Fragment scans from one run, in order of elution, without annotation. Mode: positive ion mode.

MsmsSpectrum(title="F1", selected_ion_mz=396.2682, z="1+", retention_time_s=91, mz_values=np.array([140.045, 186.095, 233.104, 259.068, 296.163, 316.110, 338.132, 379.122, 379.169, 380.115, 381.287]), intensity_values=np.array([100, 9, 36, 45, 31, 84, 36, 20, 13, 22, 69]))

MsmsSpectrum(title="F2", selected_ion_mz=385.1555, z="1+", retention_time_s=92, mz_values=np.array([116.106, 125.016, 184.096, 197.074, 255.107, 262.110, 273.121, 299.104, 304.674, 331.229, 337.058, 368.258, 370.078, 379.658]), intensity_values=np.array([43, 36, 47, 26, 28, 30, 36, 100, 26, 30, 38, 40, 33, 28]))

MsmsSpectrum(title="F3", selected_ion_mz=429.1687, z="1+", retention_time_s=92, mz_values=np.array([70.065, 204.111, 214.103, 228.125, 239.089, 244.098, 275.182, 289.060, 299.070, 299.109, 315.131, 326.124, 411.277, 429.173]), intensity_values=np.array([17, 18, 41, 22, 23, 25, 25, 19, 21, 33, 20, 21, 18, 100]))

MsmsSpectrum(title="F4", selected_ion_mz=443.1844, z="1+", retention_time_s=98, mz_values=np.array([84.079, 150.053, 198.085, 208.093, 222.075, 253.103, 265.134, 300.177, 339.136, 364.203, 385.148, 386.134, 427.190, 443.187]), intensity_values=np.array([6, 8, 6, 9, 7, 21, 11, 6, 10, 7, 7, 7, 7, 100]))

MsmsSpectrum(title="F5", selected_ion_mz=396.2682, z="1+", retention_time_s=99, mz_values=np.array([71.086, 163.074, 185.112, 196.090, 223.092, 253.085, 266.995, 313.140, 366.100, 367.084, 378.064, 378.151, 381.114, 396.271]), intensity_values=np.array([2, 5, 2, 2, 2, 2, 2, 2, 2, 2, 2, 2, 4, 100]))

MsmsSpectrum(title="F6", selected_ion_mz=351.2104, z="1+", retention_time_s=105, mz_values=np.array([101.057, 140.061, 160.080, 189.121, 192.096, 208.099, 213.044, 218.116, 241.089, 310.065, 333.127, 333.170, 337.136, 351.212]), intensity_values=np.array([2, 2, 2, 1, 2, 2, 2, 2, 2, 2, 2, 2, 2, 100]))

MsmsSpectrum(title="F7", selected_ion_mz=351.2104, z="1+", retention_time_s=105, mz_values=np.array([69.072, 84.078, 138.087, 151.074, 152.070, 181.055, 181.106, 192.103, 196.128, 213.100, 222.141, 290.102, 317.188, 351.211]), intensity_values=np.array([11, 7, 7, 11, 9, 7, 7, 14, 7, 6, 7, 13, 8, 100]))

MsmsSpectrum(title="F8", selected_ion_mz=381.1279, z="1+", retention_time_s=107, mz_values=np.array([222.055, 228.093, 232.094, 308.099, 335.294, 363.092, 364.154, 364.219, 365.144, 365.210, 366.148, 366.275, 381.128]), intensity_values=np.array([2, 3, 1, 2, 3, 3, 3, 1, 1, 1, 3, 2, 100]))

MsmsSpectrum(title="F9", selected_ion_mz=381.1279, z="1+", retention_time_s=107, mz_values=np.array([69.066, 79.053, 91.053, 124.093, 135.091, 140.066, 140.137, 149.098, 189.142, 219.095, 219.172, 229.156, 265.171, 302.120]), intensity_values=np.array([35, 35, 38, 57, 34, 34, 45, 31, 45, 27, 100, 33, 48, 30]))

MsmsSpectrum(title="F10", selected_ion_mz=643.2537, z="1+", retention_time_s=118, mz_values=np.array([70.060, 139.086, 140.062, 154.085, 213.069, 281.091, 281.119, 299.103, 310.092, 367.130, 368.142, 385.141, 453.163, 539.195]), intensity_values=np.array([24, 28, 29, 29, 38, 32, 25, 47, 22, 100, 35, 44, 29, 30]))

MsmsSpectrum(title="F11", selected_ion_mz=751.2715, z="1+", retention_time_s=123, mz_values=np.array([99.082, 101.060, 118.085, 302.118, 389.116, 407.137, 408.143, 463.267, 494.166, 561.207, 665.266, 666.225, 668.035, 751.274]), intensity_values=np.array([3, 10, 8, 3, 8, 2, 2, 8, 3, 4, 3, 2, 3, 100]))

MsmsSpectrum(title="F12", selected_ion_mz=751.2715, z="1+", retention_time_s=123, mz_values=np.array([235.051, 299.259, 303.087, 332.178, 407.134, 412.120, 428.373, 461.197, 477.180, 493.168, 494.149, 518.232, 707.242, 751.272]), intensity_values=np.array([11, 8, 15, 10, 7, 7, 6, 8, 7, 15, 11, 8, 13, 100]))

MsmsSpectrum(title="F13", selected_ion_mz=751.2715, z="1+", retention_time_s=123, mz_values=np.array([69.035, 109.112, 149.017, 217.049, 235.058, 303.080, 321.093, 389.130, 407.120, 453.159, 493.164, 539.206, 579.206, 583.218]), intensity_values=np.array([26, 52, 28, 100, 26, 38, 41, 38, 80, 31, 49, 28, 23, 25]))

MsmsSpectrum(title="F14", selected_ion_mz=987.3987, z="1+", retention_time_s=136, mz_values=np.array([987.309, 987.407]), intensity_values=np.array([1, 100]))

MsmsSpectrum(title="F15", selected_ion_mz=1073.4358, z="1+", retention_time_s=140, mz_values=np.array([406.374, 866.372, 1005.355, 1073.445]), intensity_values=np.array([2, 3, 1, 100]))

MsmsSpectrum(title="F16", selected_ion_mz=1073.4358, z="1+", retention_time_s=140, mz_values=np.array([281.105, 627.215, 643.248, 711.274, 1066.751, 1073.437]), intensity_values=np.array([6, 1, 4, 7, 1, 100]))

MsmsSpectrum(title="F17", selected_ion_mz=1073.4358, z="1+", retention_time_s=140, mz_values=np.array([281.098, 453.166, 539.194, 558.213, 625.251, 643.253, 711.280, 815.303, 837.881, 883.359, 884.397, 970.427, 1071.495, 1073.446]), intensity_values=np.array([30, 5, 8, 3, 5, 7, 6, 7, 10, 3, 7, 9, 6, 100]))

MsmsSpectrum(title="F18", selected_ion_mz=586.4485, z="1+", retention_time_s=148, mz_values=np.array([57.069, 89.061, 133.087, 243.241, 288.267, 368.221, 415.246, 525.372, 569.414, 570.419, 571.162, 583.373, 586.444]), intensity_values=np.array([7, 16, 9, 8, 1, 7, 3, 4, 9, 10, 4, 5, 100]))

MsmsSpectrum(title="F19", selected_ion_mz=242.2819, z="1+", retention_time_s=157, mz_values=np.array([57.068, 71.082, 85.099, 237.731, 242.279]), intensity_values=np.array([10, 5, 8, 1, 100]))

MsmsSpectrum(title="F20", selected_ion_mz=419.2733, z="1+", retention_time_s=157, mz_values=np.array([57.067, 71.083, 86.102, 87.040, 89.056, 97.097, 107.071, 133.081, 134.080, 259.196, 362.320, 385.260, 402.982, 419.271]), intensity_values=np.array([15, 5, 8, 8, 7, 7, 5, 9, 5, 6, 5, 10, 5, 100]))

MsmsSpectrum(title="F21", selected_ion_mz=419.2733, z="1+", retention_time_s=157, mz_values=np.array([57.067, 71.083, 82.066, 85.095, 89.057, 97.060, 112.043, 125.023, 133.094, 202.142, 250.125, 305.148, 386.953, 419.269]), intensity_values=np.array([80, 100, 61, 55, 87, 74, 30, 55, 41, 46, 78, 37, 46, 99]))

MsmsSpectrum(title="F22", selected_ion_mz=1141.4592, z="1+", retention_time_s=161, mz_values=np.array([553.703, 872.826, 1081.789, 1135.068, 1141.464]), intensity_values=np.array([3, 3, 2, 4, 100]))

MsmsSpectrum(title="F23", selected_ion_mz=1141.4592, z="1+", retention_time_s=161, mz_values=np.array([257.145, 840.662, 905.438, 1033.394, 1055.443, 1134.679, 1141.464]), intensity_values=np.array([5, 1, 3, 2, 4, 1, 100]))

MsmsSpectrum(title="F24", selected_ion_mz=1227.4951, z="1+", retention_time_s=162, mz_values=np.array([187.102, 286.764, 437.145, 950.707, 1071.420, 1212.517, 1219.571, 1219.993, 1223.123, 1227.507]), intensity_values=np.array([1, 1, 3, 1, 1, 1, 1, 1, 1, 100]))

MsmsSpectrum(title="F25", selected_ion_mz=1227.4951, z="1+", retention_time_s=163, mz_values=np.array([281.090, 282.107, 287.825, 367.131, 453.168, 586.290, 603.276, 617.636, 883.348, 969.359, 1008.804, 1141.443, 1209.197, 1227.502]), intensity_values=np.array([2, 2, 3, 3, 2, 6, 6, 2, 3, 2, 9, 2, 1, 100]))

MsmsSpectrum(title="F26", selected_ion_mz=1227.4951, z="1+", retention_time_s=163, mz_values=np.array([281.105, 299.265, 453.166, 477.420, 492.842, 560.185, 581.346, 625.222, 711.282, 772.342, 880.592, 883.339, 1055.477, 1227.498]), intensity_values=np.array([9, 7, 5, 4, 8, 3, 4, 4, 5, 5, 4, 6, 2, 100]))

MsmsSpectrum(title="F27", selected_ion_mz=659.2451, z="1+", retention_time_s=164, mz_values=np.array([177.110, 193.081, 208.012, 218.121, 329.094, 339.059, 339.143, 343.315, 493.195, 528.266, 530.375, 643.482, 656.636, 659.250]), intensity_values=np.array([2, 1, 1, 1, 2, 1, 2, 2, 2, 1, 1, 1, 1, 100]))

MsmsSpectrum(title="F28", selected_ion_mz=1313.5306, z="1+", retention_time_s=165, mz_values=np.array([1182.955, 1307.436, 1313.531]), intensity_values=np.array([1, 3, 100]))

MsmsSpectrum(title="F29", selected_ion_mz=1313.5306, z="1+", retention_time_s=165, mz_values=np.array([539.214, 558.277, 721.406, 1085.716, 1095.651, 1130.953, 1235.879, 1290.142, 1299.024, 1305.324, 1313.524]), intensity_values=np.array([7, 3, 9, 11, 7, 5, 8, 8, 3, 8, 100]))

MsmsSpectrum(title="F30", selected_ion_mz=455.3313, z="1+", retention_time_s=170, mz_values=np.array([455.334]), intensity_values=np.array([100]))

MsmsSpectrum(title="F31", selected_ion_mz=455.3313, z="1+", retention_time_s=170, mz_values=np.array([138.089, 455.334]), intensity_values=np.array([1, 100]))

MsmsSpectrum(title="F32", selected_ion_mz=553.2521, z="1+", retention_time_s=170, mz_values=np.array([83.047, 86.099, 223.097, 239.121, 371.096, 384.232, 438.356, 455.322, 464.251, 483.333, 498.251, 536.300, 545.775, 553.252]), intensity_values=np.array([11, 4, 4, 5, 6, 2, 6, 2, 2, 3, 2, 3, 2, 100]))

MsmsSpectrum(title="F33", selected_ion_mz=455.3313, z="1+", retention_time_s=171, mz_values=np.array([235.909, 455.335]), intensity_values=np.array([1, 100]))

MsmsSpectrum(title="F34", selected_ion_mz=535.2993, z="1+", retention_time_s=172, mz_values=np.array([62.981, 124.081, 257.074, 272.096, 282.274, 283.288, 313.280, 328.157, 363.181, 396.318, 401.237, 406.277, 478.258, 535.298]), intensity_values=np.array([31, 19, 17, 15, 100, 25, 19, 17, 17, 22, 22, 19, 20, 48]))

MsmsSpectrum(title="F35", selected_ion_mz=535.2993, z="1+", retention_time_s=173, mz_values=np.array([109.061, 123.078, 158.961, 238.037, 245.122, 282.282, 323.218, 394.100, 412.320, 535.301]), intensity_values=np.array([4, 5, 13, 3, 12, 5, 2, 6, 8, 100]))

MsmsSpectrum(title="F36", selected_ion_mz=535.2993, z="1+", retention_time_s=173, mz_values=np.array([79.052, 89.062, 223.078, 281.284, 282.288, 299.299, 312.223, 314.058, 343.009, 424.165, 493.217, 521.399, 533.033, 535.295]), intensity_values=np.array([21, 33, 13, 28, 56, 81, 20, 15, 24, 14, 14, 20, 16, 100]))

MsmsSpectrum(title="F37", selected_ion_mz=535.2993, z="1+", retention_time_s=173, mz_values=np.array([57.069, 67.057, 98.058, 110.116, 120.042, 163.105, 237.106, 262.175, 280.258, 281.290, 282.277, 283.259, 283.276, 535.295]), intensity_values=np.array([24, 22, 19, 28, 33, 16, 19, 33, 32, 27, 100, 54, 20, 23]))

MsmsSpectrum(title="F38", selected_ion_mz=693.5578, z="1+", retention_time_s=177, mz_values=np.array([103.038, 208.028, 355.065, 393.263, 409.286, 435.249, 468.188, 509.225, 527.356, 676.410, 690.093, 690.811, 693.564]), intensity_values=np.array([1, 1, 1, 1, 1, 2, 1, 1, 1, 1, 1, 1, 100]))

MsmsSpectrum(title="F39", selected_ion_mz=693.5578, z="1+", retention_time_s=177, mz_values=np.array([293.167, 416.275, 432.092, 433.257, 445.287, 473.307, 627.247, 666.429, 677.487, 689.294, 693.563]), intensity_values=np.array([1, 1, 1, 1, 1, 1, 1, 1, 1, 1, 100]))

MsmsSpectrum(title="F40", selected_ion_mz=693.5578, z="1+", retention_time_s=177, mz_values=np.array([81.069, 119.083, 131.052, 198.047, 206.120, 251.163, 281.067, 309.291, 341.012, 343.212, 411.174, 447.362, 650.332, 693.560]), intensity_values=np.array([6, 4, 3, 3, 3, 4, 3, 2, 5, 4, 2, 2, 2, 100]))

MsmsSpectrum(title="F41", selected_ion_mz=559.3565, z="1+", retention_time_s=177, mz_values=np.array([64.976, 86.098, 87.057, 87.102, 223.059, 354.298, 364.175, 418.239, 505.082, 516.314, 525.362, 542.368, 543.379, 559.362]), intensity_values=np.array([5, 25, 10, 13, 12, 8, 10, 5, 3, 3, 3, 7, 7, 100]))

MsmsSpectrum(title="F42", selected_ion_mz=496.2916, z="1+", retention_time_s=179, mz_values=np.array([254.083, 496.296]), intensity_values=np.array([4, 100]))

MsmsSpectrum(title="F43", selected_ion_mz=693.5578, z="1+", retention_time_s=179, mz_values=np.array([242.280, 291.211, 546.454, 556.381, 662.418, 675.457, 690.721, 693.562]), intensity_values=np.array([2, 1, 1, 1, 1, 2, 1, 100]))

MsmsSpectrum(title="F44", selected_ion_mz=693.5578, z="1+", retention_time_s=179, mz_values=np.array([131.059, 143.068, 145.097, 200.102, 220.996, 242.285, 261.171, 314.231, 335.285, 355.380, 360.134, 402.834, 657.320, 693.562]), intensity_values=np.array([1, 1, 1, 1, 1, 7, 1, 1, 2, 1, 1, 1, 1, 100]))

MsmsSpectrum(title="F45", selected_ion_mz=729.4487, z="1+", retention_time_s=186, mz_values=np.array([127.035, 187.071, 293.169, 344.118, 479.332, 563.403, 589.703, 662.444, 663.440, 681.319, 684.238, 724.986, 725.490, 729.453]), intensity_values=np.array([9, 27, 16, 19, 9, 8, 14, 12, 12, 20, 8, 9, 24, 100]))

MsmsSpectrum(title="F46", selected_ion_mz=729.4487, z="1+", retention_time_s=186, mz_values=np.array([60.053, 87.045, 185.113, 219.052, 240.097, 402.286, 439.261, 445.350, 465.386, 558.394, 597.499, 671.437, 680.561, 729.449]), intensity_values=np.array([10, 30, 43, 8, 8, 8, 14, 15, 8, 14, 11, 9, 9, 100]))

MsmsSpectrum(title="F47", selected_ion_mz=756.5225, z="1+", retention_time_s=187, mz_values=np.array([125.098, 185.111, 231.171, 355.166, 371.257, 635.415, 671.452, 672.454, 689.459, 689.492, 690.449, 753.290, 754.609, 756.530]), intensity_values=np.array([2, 4, 2, 3, 2, 4, 2, 2, 5, 3, 2, 2, 2, 100]))

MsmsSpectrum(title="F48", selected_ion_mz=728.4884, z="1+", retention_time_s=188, mz_values=np.array([97.100, 239.157, 387.282, 492.519, 562.051, 608.383, 643.410, 661.457, 679.440, 680.436, 711.147, 712.546, 725.014, 728.493]), intensity_values=np.array([11, 8, 2, 6, 1, 2, 3, 6, 10, 4, 2, 4, 6, 100]))

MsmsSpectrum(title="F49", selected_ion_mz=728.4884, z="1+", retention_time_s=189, mz_values=np.array([71.088, 75.026, 87.044, 99.115, 125.093, 127.073, 134.094, 141.086, 171.110, 210.119, 237.144, 239.160, 249.176, 251.161]), intensity_values=np.array([64, 100, 97, 94, 66, 65, 75, 62, 85, 63, 63, 96, 70, 93]))

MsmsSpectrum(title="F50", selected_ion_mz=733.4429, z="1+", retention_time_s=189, mz_values=np.array([438.166, 540.400, 595.731, 733.447]), intensity_values=np.array([10, 14, 6, 100]))

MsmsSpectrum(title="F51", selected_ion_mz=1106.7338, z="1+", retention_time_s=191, mz_values=np.array([231.185, 272.714, 282.133, 351.730, 354.202, 430.907, 691.466, 715.234, 750.479, 856.879, 959.641, 967.670, 1099.663, 1106.742]), intensity_values=np.array([1, 1, 1, 1, 1, 1, 1, 1, 1, 1, 1, 1, 1, 100]))

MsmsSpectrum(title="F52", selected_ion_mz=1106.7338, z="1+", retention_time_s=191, mz_values=np.array([75.044, 142.063, 158.962, 253.062, 275.183, 377.224, 555.281, 643.387, 699.554, 705.512, 784.585, 828.256, 1054.576, 1106.743]), intensity_values=np.array([3, 2, 2, 2, 2, 2, 2, 2, 2, 3, 2, 1, 2, 100]))

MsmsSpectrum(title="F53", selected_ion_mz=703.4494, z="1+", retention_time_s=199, mz_values=np.array([703.457]), intensity_values=np.array([100]))

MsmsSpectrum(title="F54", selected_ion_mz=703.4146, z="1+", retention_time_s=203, mz_values=np.array([57.036, 59.047, 88.105, 117.091, 324.242, 356.116, 371.096, 439.297, 458.843, 472.318, 511.355, 582.399, 687.409, 703.405]), intensity_values=np.array([2, 4, 1, 4, 2, 2, 1, 3, 2, 2, 2, 4, 1, 100]))

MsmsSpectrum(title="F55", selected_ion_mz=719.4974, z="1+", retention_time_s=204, mz_values=np.array([59.058, 165.089, 319.212, 323.138, 379.167, 435.234, 436.248, 453.237, 537.320, 541.260, 583.882, 705.043, 705.102, 719.506]), intensity_values=np.array([2, 1, 1, 1, 1, 13, 2, 2, 1, 1, 1, 1, 1, 100]))

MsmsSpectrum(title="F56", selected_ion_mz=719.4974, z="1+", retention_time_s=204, mz_values=np.array([57.068, 101.064, 109.100, 155.103, 193.121, 379.171, 435.235, 436.238, 437.182, 437.235, 449.846, 453.238, 661.442, 719.498]), intensity_values=np.array([2, 2, 2, 2, 2, 2, 100, 26, 2, 7, 4, 6, 2, 3]))

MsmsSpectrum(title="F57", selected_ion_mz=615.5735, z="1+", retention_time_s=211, mz_values=np.array([219.142, 229.178, 323.180, 355.353, 376.251, 395.236, 480.407, 563.314, 569.372, 599.358, 600.350, 600.442, 615.578]), intensity_values=np.array([1, 3, 1, 2, 4, 1, 1, 1, 1, 2, 1, 1, 100]))

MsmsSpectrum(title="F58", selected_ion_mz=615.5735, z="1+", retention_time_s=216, mz_values=np.array([72.085, 124.078, 149.089, 200.145, 218.075, 223.069, 243.285, 249.069, 331.182, 332.187, 344.288, 355.370, 376.264, 615.578]), intensity_values=np.array([2, 1, 1, 1, 1, 1, 1, 2, 3, 2, 1, 1, 6, 100]))

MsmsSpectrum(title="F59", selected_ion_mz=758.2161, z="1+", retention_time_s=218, mz_values=np.array([221.083, 222.082, 281.050, 282.050, 341.013, 355.070, 356.071, 429.090, 430.088, 431.081, 503.105, 504.108, 505.109, 758.219]), intensity_values=np.array([18, 11, 100, 16, 13, 27, 11, 27, 14, 13, 54, 36, 24, 45]))

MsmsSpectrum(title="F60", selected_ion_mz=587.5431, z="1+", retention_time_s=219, mz_values=np.array([72.092, 110.093, 179.134, 219.120, 235.129, 279.222, 283.256, 327.346, 335.175, 345.182, 367.363, 531.369, 541.503, 587.546]), intensity_values=np.array([1, 2, 1, 1, 3, 1, 2, 1, 2, 2, 1, 2, 1, 100]))

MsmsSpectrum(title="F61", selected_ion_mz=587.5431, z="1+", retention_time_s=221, mz_values=np.array([70.069, 110.057, 207.206, 313.268, 369.074, 403.243, 444.441, 584.911, 585.129, 585.324, 587.547]), intensity_values=np.array([1, 2, 2, 2, 1, 2, 1, 1, 1, 1, 100]))

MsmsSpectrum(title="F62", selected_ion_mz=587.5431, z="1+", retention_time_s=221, mz_values=np.array([70.063, 120.051, 130.160, 169.080, 180.096, 187.145, 221.116, 252.238, 283.252, 332.286, 440.376, 531.363, 571.558, 587.545]), intensity_values=np.array([2, 2, 2, 1, 1, 1, 1, 1, 2, 2, 1, 1, 2, 100]))

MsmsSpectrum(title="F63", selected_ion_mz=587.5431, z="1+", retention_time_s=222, mz_values=np.array([99.078, 111.112, 205.051, 232.107, 234.150, 253.161, 287.176, 309.324, 336.323, 380.265, 449.435, 531.364, 532.357, 587.547]), intensity_values=np.array([6, 5, 3, 6, 5, 3, 2, 6, 5, 3, 7, 2, 4, 100]))

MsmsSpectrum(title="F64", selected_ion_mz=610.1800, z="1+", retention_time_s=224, mz_values=np.array([73.049, 221.085, 281.048, 282.046, 355.068, 356.067, 357.069, 371.109, 373.086, 400.992, 415.036, 490.052, 577.120, 610.182]), intensity_values=np.array([4, 13, 3, 5, 27, 11, 4, 2, 2, 2, 3, 2, 3, 100]))

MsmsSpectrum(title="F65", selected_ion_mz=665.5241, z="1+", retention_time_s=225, mz_values=np.array([139.133, 230.125, 383.132, 440.222, 495.285, 496.266, 497.280, 552.323, 553.328, 553.360, 608.399, 609.396, 610.405, 665.530]), intensity_values=np.array([1, 1, 2, 1, 1, 2, 2, 1, 3, 1, 4, 9, 1, 100]))

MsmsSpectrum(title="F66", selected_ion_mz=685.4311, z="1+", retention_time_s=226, mz_values=np.array([685.436, 685.614]), intensity_values=np.array([100, 1]))

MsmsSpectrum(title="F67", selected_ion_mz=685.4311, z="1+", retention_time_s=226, mz_values=np.array([685.437]), intensity_values=np.array([100]))

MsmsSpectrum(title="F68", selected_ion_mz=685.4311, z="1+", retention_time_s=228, mz_values=np.array([685.438, 685.777]), intensity_values=np.array([100, 1]))

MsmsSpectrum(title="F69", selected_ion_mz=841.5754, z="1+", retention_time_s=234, mz_values=np.array([180.113, 223.061, 255.156, 265.183, 557.305, 705.898, 708.822, 839.800, 841.580]), intensity_values=np.array([1, 2, 1, 2, 1, 1, 1, 1, 100]))

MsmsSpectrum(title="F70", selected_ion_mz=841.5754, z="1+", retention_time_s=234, mz_values=np.array([81.033, 87.041, 207.036, 223.056, 265.245, 301.898, 361.086, 401.945, 451.339, 542.082, 546.461, 565.366, 838.361, 841.581]), intensity_values=np.array([2, 1, 1, 3, 1, 1, 1, 1, 1, 1, 1, 1, 1, 100]))

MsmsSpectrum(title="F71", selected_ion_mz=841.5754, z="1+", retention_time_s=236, mz_values=np.array([176.977, 180.084, 223.058, 225.154, 277.218, 415.359, 557.273, 585.430, 744.698, 838.264, 839.024, 841.586]), intensity_values=np.array([2, 2, 2, 1, 1, 2, 1, 1, 1, 1, 1, 100]))

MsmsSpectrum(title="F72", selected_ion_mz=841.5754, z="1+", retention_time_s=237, mz_values=np.array([165.169, 207.033, 208.030, 223.061, 224.060, 225.062, 226.951, 249.077, 557.321, 558.305, 585.339, 586.334, 587.347, 841.577]), intensity_values=np.array([4, 18, 5, 48, 10, 5, 4, 4, 6, 4, 8, 4, 3, 100]))

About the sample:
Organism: Antarctic bacteria
Instrument: Agilent QTOF
Study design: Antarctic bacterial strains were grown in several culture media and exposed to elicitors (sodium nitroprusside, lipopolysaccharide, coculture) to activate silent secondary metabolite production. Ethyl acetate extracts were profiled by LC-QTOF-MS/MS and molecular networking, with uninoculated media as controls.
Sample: medium: ISP2; treatment: sodium nitroprusside (SNP)
Title: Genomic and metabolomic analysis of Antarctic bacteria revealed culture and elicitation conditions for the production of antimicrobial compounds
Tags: Metabolome, Antarctic, Bacteria
